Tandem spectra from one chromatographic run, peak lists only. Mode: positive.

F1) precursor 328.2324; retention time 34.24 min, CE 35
283.123 <999>
284.134 <125>

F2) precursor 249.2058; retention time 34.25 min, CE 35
101.140 <46>
114.985 <312>
117.131 <120>
173.029 <999>
174.069 <88>
175.077 <58>
231.106 <48>

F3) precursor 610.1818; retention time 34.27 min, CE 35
221.166 <66>
267.035 <201>
281.059 <105>
284.852 <40>
298.773 <31>
355.016 <999>
356.017 <233>
591.186 <287>
592.256 <72>

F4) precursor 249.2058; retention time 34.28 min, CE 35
101.052 <42>
114.994 <296>
117.153 <100>
173.044 <999>
174.079 <84>
175.022 <59>
231.117 <42>

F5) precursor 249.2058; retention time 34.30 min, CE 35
115.014 <348>
116.091 <31>
117.036 <122>
173.029 <999>
174.037 <98>
174.998 <73>
230.967 <46>

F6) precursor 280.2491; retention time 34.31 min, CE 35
149.004 <358>
167.091 <98>
201.157 <58>
204.859 <999>
205.963 <90>
220.987 <41>
223.178 <32>
233.113 <154>
234.183 <140>
235.084 <223>
239.160 <63>
249.121 <199>
261.125 <45>
263.035 <65>

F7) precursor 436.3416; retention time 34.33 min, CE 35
390.414 <117>
391.023 <999>
392.030 <211>

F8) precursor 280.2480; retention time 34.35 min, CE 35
149.134 <324>
150.130 <32>
167.137 <70>
201.104 <97>
204.845 <999>
205.941 <72>
220.960 <32>
233.059 <166>
234.061 <125>
234.983 <200>
237.986 <48>
239.231 <51>
249.028 <77>
263.209 <45>

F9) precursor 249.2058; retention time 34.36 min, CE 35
101.010 <62>
115.030 <337>
173.025 <999>
174.067 <88>
175.119 <68>
231.008 <54>

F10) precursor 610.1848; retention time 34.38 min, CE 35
221.143 <63>
267.137 <249>
268.110 <50>
281.085 <100>
284.932 <50>
355.076 <999>
356.046 <320>
370.919 <39>
591.203 <230>
592.238 <49>

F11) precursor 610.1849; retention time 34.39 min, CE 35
221.159 <65>
267.078 <218>
280.994 <84>
284.977 <56>
355.036 <999>
356.007 <270>
370.881 <38>
591.160 <188>
592.273 <55>

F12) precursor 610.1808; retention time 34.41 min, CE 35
221.069 <67>
267.086 <224>
268.152 <47>
281.127 <91>
282.169 <30>
284.983 <41>
355.032 <999>
356.081 <222>
370.998 <48>
591.186 <227>
592.309 <63>

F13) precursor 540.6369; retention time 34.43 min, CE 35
281.911 <242>
283.063 <868>
283.873 <351>
299.137 <161>
343.857 <211>
402.942 <218>
405.103 <236>
416.321 <477>
447.898 <565>
470.842 <267>
480.738 <221>
492.783 <394>
493.770 <159>
494.808 <733>
495.580 <699>
496.437 <242>
498.046 <187>
506.740 <189>
520.659 <242>
521.814 <999>
523.008 <248>
530.362 <203>

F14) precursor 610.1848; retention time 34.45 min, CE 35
221.125 <68>
266.992 <198>
268.083 <35>
281.110 <84>
284.938 <39>
355.051 <999>
356.093 <255>
370.961 <39>
591.173 <170>
592.215 <42>

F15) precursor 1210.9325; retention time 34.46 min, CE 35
917.611 <473>
1048.762 <331>
1097.271 <346>
1107.705 <999>
1126.746 <573>
1129.505 <514>
1146.665 <309>
1164.665 <133>
1170.769 <343>
1186.363 <550>
1193.629 <462>

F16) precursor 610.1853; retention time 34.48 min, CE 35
221.223 <64>
251.045 <37>
267.020 <238>
268.056 <44>
281.021 <105>
284.844 <49>
355.070 <999>
356.142 <271>
370.893 <31>
415.066 <33>
591.171 <176>
592.232 <51>

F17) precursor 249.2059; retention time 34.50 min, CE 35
101.099 <60>
115.034 <316>
117.063 <111>
173.038 <999>
174.134 <102>
175.129 <52>
231.015 <49>

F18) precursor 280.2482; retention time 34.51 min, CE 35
149.121 <326>
167.119 <79>
201.104 <60>
204.882 <999>
206.012 <38>
232.983 <116>
234.187 <106>
235.138 <145>
238.040 <44>
249.033 <116>
263.115 <47>
265.157 <41>

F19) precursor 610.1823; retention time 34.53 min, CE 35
221.172 <62>
267.023 <222>
268.111 <60>
281.047 <103>
285.010 <45>
355.006 <999>
356.014 <282>
371.037 <41>
591.232 <156>
592.345 <44>

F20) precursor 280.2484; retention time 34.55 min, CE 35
149.019 <327>
167.161 <77>
201.217 <61>
204.211 <51>
204.851 <999>
205.858 <75>
221.043 <42>
233.008 <112>
234.061 <121>
235.071 <243>
235.995 <47>
237.928 <40>
249.061 <126>
261.034 <48>
261.965 <32>
263.072 <83>
264.995 <38>

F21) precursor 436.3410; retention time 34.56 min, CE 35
390.356 <57>
390.957 <999>
391.997 <232>

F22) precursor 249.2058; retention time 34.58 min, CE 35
101.076 <55>
115.007 <324>
117.153 <128>
173.024 <999>
174.027 <103>
175.102 <76>
230.977 <55>

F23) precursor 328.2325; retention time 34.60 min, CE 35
283.150 <999>
284.186 <104>

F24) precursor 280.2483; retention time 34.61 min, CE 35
149.023 <357>
166.999 <56>
201.103 <50>
204.843 <999>
205.897 <77>
233.075 <130>
234.073 <127>
235.047 <205>
239.971 <43>
249.077 <128>
261.090 <42>
262.163 <57>
263.129 <47>

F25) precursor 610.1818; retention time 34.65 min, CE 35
221.081 <59>
267.065 <194>
268.103 <58>
281.043 <96>
284.979 <46>
355.059 <999>
356.056 <253>
370.985 <41>
591.195 <127>
592.180 <51>

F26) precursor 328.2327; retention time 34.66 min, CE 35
283.169 <999>
284.165 <131>

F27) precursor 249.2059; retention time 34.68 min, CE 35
101.093 <53>
115.010 <303>
117.151 <114>
173.025 <999>
174.147 <99>
175.131 <67>
231.052 <35>

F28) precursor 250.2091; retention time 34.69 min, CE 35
114.991 <303>
117.082 <102>
173.049 <999>
174.137 <98>
175.159 <57>
231.080 <59>

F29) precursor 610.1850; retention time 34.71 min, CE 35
221.054 <56>
266.985 <210>
267.989 <45>
281.120 <96>
284.969 <48>
355.044 <999>
356.081 <307>
371.059 <49>
591.199 <91>
592.195 <58>

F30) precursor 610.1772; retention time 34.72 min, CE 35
221.139 <53>
267.035 <227>
268.015 <37>
281.094 <87>
284.976 <42>
355.019 <999>
356.116 <276>
370.948 <66>
591.204 <121>
592.289 <46>

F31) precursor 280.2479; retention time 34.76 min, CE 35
149.109 <400>
167.040 <97>
200.920 <76>
204.835 <999>
206.071 <67>
233.089 <169>
234.110 <126>
235.084 <200>
238.004 <55>
239.100 <38>
249.077 <157>
263.029 <83>
265.059 <38>

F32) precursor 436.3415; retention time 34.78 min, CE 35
390.966 <999>
392.025 <204>

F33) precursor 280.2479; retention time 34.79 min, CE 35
149.108 <345>
167.073 <80>
201.202 <84>
204.859 <999>
205.986 <65>
233.059 <186>
234.111 <129>
235.136 <160>
237.920 <46>
249.056 <126>
261.082 <41>
263.044 <59>
265.120 <44>

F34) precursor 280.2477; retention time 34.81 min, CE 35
149.007 <360>
167.060 <65>
201.192 <76>
204.832 <999>
206.064 <81>
220.767 <39>
233.086 <166>
234.201 <163>
235.007 <174>
237.883 <37>
238.970 <33>
249.093 <100>
260.976 <34>
263.005 <65>
265.191 <31>

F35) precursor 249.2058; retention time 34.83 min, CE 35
101.117 <47>
114.999 <285>
173.033 <999>
174.094 <73>
175.114 <73>
230.936 <61>

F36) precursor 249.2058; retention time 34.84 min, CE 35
114.957 <277>
173.014 <999>
174.090 <85>
175.108 <64>
231.094 <41>

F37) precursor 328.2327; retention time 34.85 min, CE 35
283.155 <999>
284.193 <115>

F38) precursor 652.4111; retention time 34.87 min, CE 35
353.001 <33>
397.214 <33>
591.284 <31>
635.170 <999>
636.232 <297>

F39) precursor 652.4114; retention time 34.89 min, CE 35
309.056 <32>
635.214 <999>
636.337 <240>

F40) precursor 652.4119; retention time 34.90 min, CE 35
309.064 <30>
591.339 <38>
635.176 <999>
636.209 <250>

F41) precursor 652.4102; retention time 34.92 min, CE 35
353.122 <33>
635.174 <999>
636.199 <229>

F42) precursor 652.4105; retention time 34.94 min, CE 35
591.203 <35>
635.206 <999>
636.260 <248>

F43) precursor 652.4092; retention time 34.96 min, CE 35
353.060 <36>
397.138 <30>
635.206 <999>
636.312 <229>

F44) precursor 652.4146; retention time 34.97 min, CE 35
265.139 <31>
591.190 <40>
635.181 <999>
636.275 <239>

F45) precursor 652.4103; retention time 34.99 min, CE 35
309.178 <36>
529.235 <32>
591.189 <31>
635.155 <999>
636.222 <251>

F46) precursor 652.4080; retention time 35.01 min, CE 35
265.007 <31>
309.030 <34>
353.149 <32>
397.085 <36>
591.214 <31>
635.189 <999>
636.305 <247>

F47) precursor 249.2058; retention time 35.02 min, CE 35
101.031 <55>
115.021 <309>
117.042 <120>
173.031 <999>
174.098 <97>
175.013 <69>
231.069 <45>

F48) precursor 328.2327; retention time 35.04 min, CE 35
283.162 <999>
284.172 <118>

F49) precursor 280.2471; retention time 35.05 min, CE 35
149.067 <316>
166.977 <76>
201.193 <32>
204.845 <999>
205.963 <64>
223.021 <34>
233.104 <100>
234.209 <140>
235.132 <147>
238.992 <40>
249.083 <137>
261.095 <53>
263.074 <86>
265.170 <42>

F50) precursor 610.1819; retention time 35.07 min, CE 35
221.137 <64>
266.987 <234>
268.009 <62>
281.058 <100>
284.968 <59>
354.992 <999>
356.114 <304>
371.011 <64>
591.213 <98>
592.181 <36>

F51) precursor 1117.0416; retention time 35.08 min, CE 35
396.189 <70>
613.502 <758>
690.052 <999>
709.764 <108>
910.305 <127>
970.584 <167>
980.612 <163>
981.506 <110>
1000.789 <517>
1010.354 <368>
1016.399 <243>
1024.262 <618>
1044.968 <300>
1056.361 <167>
1069.533 <261>
1070.705 <275>
1079.398 <453>
1098.121 <203>
1099.668 <297>
1101.069 <855>

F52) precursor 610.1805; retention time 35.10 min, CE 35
221.218 <67>
267.005 <220>
268.041 <58>
281.045 <103>
285.114 <53>
355.036 <999>
356.010 <281>
370.957 <34>
591.388 <65>
592.386 <44>

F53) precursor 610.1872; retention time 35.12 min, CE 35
221.172 <49>
250.882 <31>
267.053 <197>
268.189 <54>
281.054 <91>
355.065 <999>
356.131 <230>
371.010 <54>
591.181 <79>

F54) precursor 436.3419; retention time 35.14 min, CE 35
390.988 <999>
391.981 <206>

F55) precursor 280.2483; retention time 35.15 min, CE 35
149.110 <288>
167.133 <64>
201.087 <53>
204.837 <999>
206.004 <60>
233.107 <186>
234.210 <113>
235.053 <123>
249.210 <81>
263.109 <38>
265.077 <42>

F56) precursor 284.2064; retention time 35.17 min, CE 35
239.121 <999>
240.166 <112>

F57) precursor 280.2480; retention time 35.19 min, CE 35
149.127 <377>
167.036 <57>
201.114 <65>
204.880 <999>
205.967 <61>
233.060 <122>
234.025 <111>
235.051 <158>
236.117 <32>
238.103 <37>
240.142 <34>
249.060 <145>
261.091 <32>
262.192 <34>
262.962 <44>
265.107 <47>

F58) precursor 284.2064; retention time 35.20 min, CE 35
239.114 <999>
240.104 <102>

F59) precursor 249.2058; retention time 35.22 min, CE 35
100.970 <70>
114.974 <311>
117.140 <116>
173.029 <999>
174.033 <85>
175.029 <73>
230.958 <39>

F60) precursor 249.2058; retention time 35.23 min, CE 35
101.123 <60>
114.982 <318>
117.090 <124>
173.016 <999>
174.068 <95>
174.968 <70>
231.115 <42>

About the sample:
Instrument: LTQ-FT (Thermo Fisher Scientific)
Sample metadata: blank or medium control
Title: Lotus japonicus flower metabolite analysis
Accession: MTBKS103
